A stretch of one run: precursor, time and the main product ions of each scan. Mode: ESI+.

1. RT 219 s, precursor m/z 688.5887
# minor (<5%)
628.8699 / 503.3260 / 413.2142 / 331.1340 / 297.1760 / 261.1531 / 219.0872 / 203.0871 / 185.0936 / 179.0168 / 150.0234 / 121.0154 / 119.0493 / 113.1312
# moderate (5-25%)
688.5970 / 549.2656 / 511.2552 / 411.2031 / 393.2930 / 392.2889 / 297.3336 / 296.3343 / 285.1695 / 280.1622 / 279.1598 / 271.1371 / 245.1004 / 167.0378 / 105.0671
# major (>25%)
671.3467 / 551.2872 / 431.2260 / 391.2821 / 298.3453 / 298.3121 / 149.0230

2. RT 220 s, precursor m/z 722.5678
# minor (<5%)
607.5737 / 607.5422 / 332.3088 / 301.1443 / 291.2469
# moderate (5-25%)
722.5607 / 705.4839
# major (>25%)
413.2640

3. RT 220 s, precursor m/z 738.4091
# minor (<5%)
634.0322 / 553.4230 / 503.4146 / 348.3393 / 348.3261 / 213.1211
# moderate (5-25%)
623.5013
# major (>25%)
738.4032

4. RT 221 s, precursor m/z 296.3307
# minor (<5%)
121.0286
# moderate (5-25%)
279.1596 / 205.0861
# major (>25%)
296.3324 / 149.0233

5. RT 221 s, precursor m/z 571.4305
# minor (<5%)
554.4138 / 553.3939 / 535.3041 / 428.2573 / 399.8166 / 385.3600 / 293.2103 / 199.1260 / 133.0978 / 133.0822 / 89.0622
# moderate (5-25%)
436.7703 / 301.1385 / 177.1134
# major (>25%)
571.4301 / 562.9124 / 413.2641

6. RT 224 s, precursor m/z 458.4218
# minor (<5%)
441.3227 / 398.3033 / 88.1129
# moderate (5-25%)
401.2246 / 346.1649 / 345.1620 / 290.1019 / 289.0977
# major (>25%)
402.2268

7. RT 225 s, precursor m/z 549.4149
# minor (<5%)
540.9185 / 532.2853 / 507.2792 / 497.5069 / 491.2242 / 489.2981 / 487.2905 / 472.2413 / 467.2000 / 385.3720 / 376.3511 / 335.1178 / 318.1070 / 271.1161 / 265.1533 / 265.0085 / 221.1379 / 199.1326 / 177.1124 / 160.9855 / 89.0592 / 71.0876
# moderate (5-25%)
540.8939 / 377.1299 / 273.1231 / 204.9801 / 133.0846
# major (>25%)
549.4193 / 489.2558 / 317.1039 / 271.3200 / 270.3149

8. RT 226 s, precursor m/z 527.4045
# minor (<5%)
519.3985 / 518.9349 / 517.4382 / 510.2315 / 467.2973 / 467.2057 / 430.9820 / 397.2459 / 385.3543 / 384.2321 / 353.2321 / 341.3448 / 297.3053 / 287.1752 / 283.1835 / 221.1379 / 177.1120 / 155.0964 / 131.0707 / 97.0653 / 89.0595 / 80.0567 / 71.0871 / 71.0631 / 59.0598
# moderate (5-25%)
510.3883 / 392.7437 / 133.0858
# major (>25%)
527.4018 / 518.8926

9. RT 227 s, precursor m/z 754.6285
# minor (<5%)
656.6194 / 630.8601 / 590.8102 / 474.3319 / 459.3058 / 458.3066 / 458.2797 / 414.2632 / 413.2841 / 402.2379 / 401.2209 / 364.4075 / 298.2484
# moderate (5-25%)
696.5294 / 457.3040 / 457.2813 / 413.2662 / 364.3347 / 298.3566 / 298.3055
# major (>25%)
754.6177 / 298.3434

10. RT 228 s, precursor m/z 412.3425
# minor (<5%)
395.3426 / 395.3019 / 394.3806 / 394.2896 / 394.1354 / 377.3423 / 377.3293 / 359.3654 / 356.2111 / 328.2841 / 325.3154 / 282.2726 / 244.1557 / 224.2328 / 179.1774 / 151.1456 / 149.1276 / 147.1222 / 137.1308 / 123.1159 / 121.1030 / 111.1222 / 111.1132 / 109.0996 / 97.1053 / 95.0927 / 83.0905
# major (>25%)
412.3436 / 395.3871

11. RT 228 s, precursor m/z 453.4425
# minor (<5%)
301.1381 / 123.1254
# moderate (5-25%)
413.2617 / 395.2346 / 393.0168 / 59.0630
# major (>25%)
453.4409

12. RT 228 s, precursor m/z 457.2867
# minor (<5%)
422.3817 / 416.2856 / 415.3076 / 399.9458 / 323.2304 / 195.0568 / 173.0359
# moderate (5-25%)
397.2947 / 345.1641 / 289.0988
# major (>25%)
457.2864 / 401.2218

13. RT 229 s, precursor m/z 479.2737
# minor (<5%)
462.2693 / 89.0698 / 88.0735 / 59.0634
# moderate (5-25%)
89.1171
# major (>25%)
479.2686 / 88.1137

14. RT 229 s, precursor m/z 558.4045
# moderate (5-25%)
541.4141 / 523.0886 / 475.0242
# major (>25%)
558.4089 / 102.1309

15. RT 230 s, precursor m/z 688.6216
# minor (<5%)
503.3005 / 483.3726 / 392.3042 / 392.2840 / 298.1891 / 297.3366 / 296.3361 / 281.1673 / 280.1673 / 279.1581 / 265.1581 / 205.0861 / 167.0389
# moderate (5-25%)
671.4919 / 671.3395 / 393.2965 / 391.2819 / 298.3080 / 177.1211 / 149.0198
# major (>25%)
688.6163 / 298.3463

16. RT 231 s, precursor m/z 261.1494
# minor (<5%)
243.1779 / 202.1479 / 178.1014 / 159.9077 / 159.0080 / 73.0314 / 71.9520 / 57.0745
# moderate (5-25%)
244.1463 / 244.1297 / 219.1022 / 201.0967 / 200.0673 / 160.0350 / 142.0827 / 141.0076 / 140.0000 / 99.9820 / 99.9744 / 59.0626
# major (>25%)
220.0967 / 201.0506 / 159.9998 / 159.0311 / 158.9986 / 98.9760

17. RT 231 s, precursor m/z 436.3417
# minor (<5%)
419.3953 / 419.3788 / 419.3608 / 419.3361 / 419.3181 / 419.2609 / 418.4045 / 418.3727 / 401.3560 / 401.1948 / 391.9574 / 377.2379 / 376.3365 / 376.2749 / 294.2093 / 279.0536 / 278.2060 / 271.9679 / 261.1482 / 261.0453 / 249.2087 / 217.0557 / 133.0888 / 121.0252 / 113.1310 / 88.1122 / 71.0880 / 57.0737
# moderate (5-25%)
377.1298 / 279.1613 / 167.0333
# major (>25%)
436.3443 / 391.2824 / 149.0233

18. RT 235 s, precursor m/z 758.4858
# minor (<5%)
741.4281 / 741.3861 / 740.5427 / 698.7776 / 675.2001 / 654.2474 / 503.1168 / 414.2597 / 368.3792 / 368.3510 / 368.3439 / 367.2504 / 355.0797 / 341.0322 / 281.0468 / 221.0796
# moderate (5-25%)
184.0725 / 59.0642
# major (>25%)
758.4836

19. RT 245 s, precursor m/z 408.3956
# minor (<5%)
408.3950 / 261.1475 / 121.0303 / 113.1327 / 71.0874 / 57.0733
# moderate (5-25%)
279.1590 / 167.0336
# major (>25%)
391.2849 / 149.0235

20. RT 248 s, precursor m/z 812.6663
# minor (<5%)
809.9747 / 752.9637 / 752.8727 / 736.5665 / 725.5300 / 698.8406 / 605.5237 / 421.3679 / 354.4050 / 184.0811 / 184.0697
# moderate (5-25%)
750.8840 / 627.5676 / 605.5648 / 341.3156 / 285.3364 / 207.9949
# major (>25%)
812.6746 / 627.5347 / 284.3310

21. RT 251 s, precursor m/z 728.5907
# minor (<5%)
711.5405 / 710.5826 / 668.3017 / 459.2795 / 390.2645 / 385.3614 / 341.3456 / 339.3096 / 339.2835 / 337.2651 / 133.0850 / 89.0615
# moderate (5-25%)
711.5741 / 391.2815 / 284.3277
# major (>25%)
728.5864 / 338.3394

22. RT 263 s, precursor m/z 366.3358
# minor (<5%)
348.3260 / 324.3220 / 296.3335 / 279.0918 / 110.0607
# moderate (5-25%)
366.3376
# major (>25%)
88.1134

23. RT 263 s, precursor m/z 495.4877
# minor (<5%)
478.4478 / 477.2378 / 460.4581 / 437.4219 / 436.3114 / 410.2123 / 349.3289 / 348.3304 / 308.3231 / 301.1432 / 284.3312 / 88.1162
# moderate (5-25%)
477.4807
# major (>25%)
495.4887 / 413.2651

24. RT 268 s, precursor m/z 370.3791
# minor (<5%)
353.2502 / 353.2365 / 352.3242 / 334.3316 / 325.3354 / 311.3168 / 311.1892 / 302.1423 / 296.3276 / 296.2956 / 286.2541 / 258.2049 / 219.1711 / 167.9668 / 95.0851 / 57.0734
# moderate (5-25%)
353.2723 / 335.3230 / 335.2904 / 328.3417 / 328.3209 / 314.3314 / 310.3474 / 310.3060 / 284.3305 / 254.2815 / 227.1260 / 201.9620 / 131.0811 / 88.1134
# major (>25%)
353.3389 / 352.3908 / 352.3568 / 312.3259 / 282.3186 / 59.0630

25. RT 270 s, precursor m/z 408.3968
# minor (<5%)
261.1490 / 121.0295 / 113.1327 / 71.0877 / 57.0728
# moderate (5-25%)
408.3925 / 279.1589 / 167.0335
# major (>25%)
391.2842 / 149.0232

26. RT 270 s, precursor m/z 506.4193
# minor (<5%)
489.3788 / 471.3999 / 471.3585 / 471.2283 / 465.3228 / 461.3141 / 405.3143 / 376.3021 / 376.2802 / 338.3543 / 338.3362 / 321.1223 / 157.1229 / 99.1099 / 59.0646
# moderate (5-25%)
489.4091 / 488.4051 / 448.4185 / 433.2578 / 377.1935 / 360.3240 / 265.0640
# major (>25%)
506.4228 / 489.3131 / 88.1129

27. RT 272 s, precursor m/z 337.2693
# minor (<5%)
282.2805 / 277.1727 / 261.2496 / 254.2501 / 237.2182 / 193.1879 / 175.1153 / 170.1510 / 163.1519 / 135.1143 / 128.1061 / 59.0848
# moderate (5-25%)
337.2675 / 321.3159 / 303.3057 / 279.0918 / 240.2353
# major (>25%)
59.0630

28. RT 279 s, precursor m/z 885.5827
# minor (<5%)
832.5093
# moderate (5-25%)
868.5186 / 850.5093 / 413.2656 / 386.2774 / 385.2746
# major (>25%)
885.5722 / 495.2995

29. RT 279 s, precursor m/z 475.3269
# minor (<5%)
473.8036 / 417.2686 / 362.0450 / 361.1911 / 305.1278 / 251.0725 / 249.0678 / 174.0478 / 57.0723
# moderate (5-25%)
418.2585 / 307.1391 / 306.1318 / 250.0723
# major (>25%)
475.3240 / 419.2616 / 363.1987 / 362.1964

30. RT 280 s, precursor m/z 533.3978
# minor (<5%)
474.3274 / 471.8149 / 418.2500 / 362.1911 / 249.0677 / 59.0631
# moderate (5-25%)
305.1313
# major (>25%)
473.3173 / 417.2545 / 361.1936

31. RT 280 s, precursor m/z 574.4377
# minor (<5%)
473.3131 / 417.2639 / 361.1966 / 296.3315 / 296.1821 / 278.2795 / 205.0867 / 101.1089 / 60.0839
# moderate (5-25%)
279.1588 / 149.0242
# major (>25%)
574.4378 / 102.1289

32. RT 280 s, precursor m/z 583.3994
# minor (<5%)
432.3492 / 313.3346
# moderate (5-25%)
272.3242 / 271.3167 / 270.3119
# major (>25%)
583.4008 / 111.0917

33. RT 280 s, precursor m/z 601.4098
# major (>25%)
601.4139 / 129.1033 / 87.0577

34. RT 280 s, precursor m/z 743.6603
# minor (<5%)
741.2535
# major (>25%)
271.3188 / 270.3152

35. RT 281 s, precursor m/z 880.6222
# minor (<5%)
880.6337 / 768.3717 / 768.3571 / 490.3606 / 417.2541 / 385.2721 / 361.2134
# moderate (5-25%)
490.3406
# major (>25%)
695.5012 / 473.3154

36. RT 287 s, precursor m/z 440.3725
# minor (<5%)
423.4337 / 423.3848 / 423.3297 / 422.4662 / 422.4117 / 422.3632 / 405.3688 / 387.3685 / 356.3313 / 356.3094 / 352.3979 / 338.3727 / 320.2884 / 311.0988 / 310.3548 / 310.3149 / 310.3032 / 270.3084 / 270.2773 / 270.2713 / 268.3020 / 265.0274 / 254.2794 / 252.2693 / 240.2801 / 217.1614 / 198.9889 / 180.9823 / 170.0799 / 88.1148 / 85.0685 / 67.0561 / 59.0621
# moderate (5-25%)
352.3587
# major (>25%)
440.3734 / 353.3607

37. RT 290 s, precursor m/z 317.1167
# minor (<5%)
300.2243 / 299.1748 / 258.0836 / 257.0710 / 214.9519 / 197.1055 / 128.9561 / 124.1189 / 98.9720 / 59.0635
# moderate (5-25%)
300.2722 / 256.9644
# major (>25%)
317.1155

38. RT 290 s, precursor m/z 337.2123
# minor (<5%)
249.2514 / 236.1372 / 123.1176 / 111.1179 / 109.0983 / 97.1043 / 85.1045 / 67.0575
# moderate (5-25%)
319.3374 / 279.0944 / 267.2662 / 95.0846 / 81.0709 / 71.0874 / 57.0727
# major (>25%)
337.2129 / 59.0628

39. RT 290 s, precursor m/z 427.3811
# minor (<5%)
409.3167 / 101.0586 / 88.1117 / 69.0740 / 60.0821
# moderate (5-25%)
427.3775 / 410.4068 / 410.3682 / 386.1708 / 297.3466 / 185.1168 / 149.0271 / 129.0560 / 111.0466 / 105.0243
# major (>25%)
409.3881 / 383.1823 / 326.3455 / 102.1280

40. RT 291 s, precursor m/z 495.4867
# minor (<5%)
477.4319 / 477.2364 / 477.2138 / 436.2953 / 435.2325 / 383.1604 / 377.1406 / 376.2872 / 326.2150 / 278.2241 / 189.0083 / 104.0724 / 88.1129
# moderate (5-25%)
301.1452 / 59.0624
# major (>25%)
495.4827 / 413.2672

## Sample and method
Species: Mus musculus
Time: 24 weeks of age
Strain: C57BL/6
Treatment: high-fat diet plus streptozotocin
Material: dorsal root ganglia
Dataset: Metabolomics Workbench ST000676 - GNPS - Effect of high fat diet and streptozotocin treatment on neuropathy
